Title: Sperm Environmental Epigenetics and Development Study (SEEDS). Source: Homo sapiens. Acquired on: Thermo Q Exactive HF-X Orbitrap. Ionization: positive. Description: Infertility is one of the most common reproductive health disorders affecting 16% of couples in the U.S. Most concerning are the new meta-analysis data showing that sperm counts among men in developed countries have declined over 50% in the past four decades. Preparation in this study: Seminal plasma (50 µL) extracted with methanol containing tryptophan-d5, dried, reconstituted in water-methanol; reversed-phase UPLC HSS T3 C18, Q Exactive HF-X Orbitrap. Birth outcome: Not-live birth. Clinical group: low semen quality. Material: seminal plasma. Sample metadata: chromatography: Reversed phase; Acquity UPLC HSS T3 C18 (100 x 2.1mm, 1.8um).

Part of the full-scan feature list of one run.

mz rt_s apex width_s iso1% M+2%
119.0857 597 6.6e5 8 - -
145.0496 597 6.5e5 11 - -
87.9607 597 3.6e5 173 - -
254.1726 599 1.0e7 6 12 -
222.1465 599 6.7e6 6 - -
200.1646 599 4.3e6 6 - -
368.2181 599 6.8e5 14 - -
490.2915 600 1.6e7 5 - -
149.0101 600 1.9e6 8 - -
435.3219 600 1.7e6 6 40 -
149.0160 600 5.9e5 24 - -
151.0752 600 5.8e5 6 - -
139.0760 600 4.3e5 35 - -
802.6710 602 2.4e6 6 - -
802.9216 602 2.4e6 8 - -
155.1068 602 1.8e6 8 - -
421.2222 602 1.2e6 6 - -
116.9884 602 4.0e5 33 - -
139.0698 602 3.8e5 124 - -
373.1985 603 5.9e6 8 19 -
333.2059 603 4.7e6 8 - -
203.0526 603 1.9e6 5 - -
378.2639 603 9.0e5 8 - -
117.0911 605 5.5e6 39 - -
207.1356 605 3.0e6 5 - -
88.9911 605 1.1e6 347 - -
371.1829 607 1.1e6 13 - -
331.1903 607 8.5e5 11 - -
139.0699 607 4.4e5 39 - -
86.9528 608 5.3e5 482 - -
492.3070 610 4.8e6 5 - -
463.2804 610 2.6e6 8 - -
646.3315 610 2.1e6 8 - -
646.1306 610 1.9e6 8 - -
807.4115 610 1.7e6 8 99 -
237.1097 610 1.5e6 8 - -
646.5326 610 1.1e6 10 - -
807.1606 610 9.4e5 6 - -
645.9299 610 9.4e5 8 60 -
119.9506 610 5.3e5 360 - -
106.9639 610 4.3e5 498 - -
118.0945 610 3.9e5 42 - -
164.9909 610 3.5e5 14 - -
141.0909 610 3.3e5 11 - -
194.0077 611 1.8e6 331 - -
807.6629 611 1.8e6 10 70 -
393.2247 611 1.6e6 13 - -
646.7335 611 7.8e5 9 - -
132.9584 613 1.6e7 27 - -
213.1098 613 1.3e6 9 - -
120.9948 613 9.2e5 401 - -
145.0495 613 5.3e5 9 - -
168.9804 614 1.2e7 49 - -
84.9597 614 9.1e6 25 - -
163.9876 614 8.3e6 27 5 -
127.0347 614 6.7e6 293 - -
136.9897 614 6.6e6 237 - -
207.1356 614 5.3e6 6 - -
219.0276 614 7.1e5 347 - -
213.9591 614 4.9e5 275 - -
253.1408 614 3.6e5 143 - -
436.3299 614 3.5e5 8 - -
385.2197 614 3.3e5 11 - -
149.0029 616 7.5e5 19 - -
193.1313 616 4.5e5 274 - -
331.2091 616 4.0e5 11 - -
225.1098 618 3.4e6 6 - -
375.2142 618 1.5e6 13 - -
299.2006 618 5.6e5 13 - -
423.2378 618 3.3e5 13 - -
392.2431 621 3.1e6 5 - -
464.2645 621 1.7e6 9 - -
131.9504 621 5.1e5 384 - -
164.9908 621 3.3e5 16 - -
179.1044 622 1.2e6 13 - -
389.1635 624 1.8e7 6 19 -
297.1849 624 1.5e7 6 - -
351.2165 624 8.2e6 6 20 -
395.1806 624 3.8e6 6 - -
405.1360 624 3.1e6 6 - -
407.1362 624 2.6e6 6 - -
185.0962 624 1.2e6 9 - -
217.1224 624 9.2e5 8 - -
203.1054 624 7.2e5 6 - -
145.0495 624 5.3e5 8 - -
421.1899 624 3.9e5 9 - -
394.2588 626 3.5e6 5 - -
807.4114 626 6.6e5 16 - -
404.2797 626 5.3e5 11 - -
266.1726 626 4.1e5 6 - -
149.0029 627 6.3e5 11 - -
181.1218 627 6.1e5 11 - -
193.1201 629 2.7e6 8 - -
209.1149 629 1.6e6 8 - -
181.0496 629 4.4e5 60 - -
134.1176 630 1.5e7 20 - -
182.0237 630 1.2e7 123 - -
163.9876 630 8.7e6 10 - -
241.1410 630 2.4e6 8 - -
315.1779 633 6.2e5 11 - -
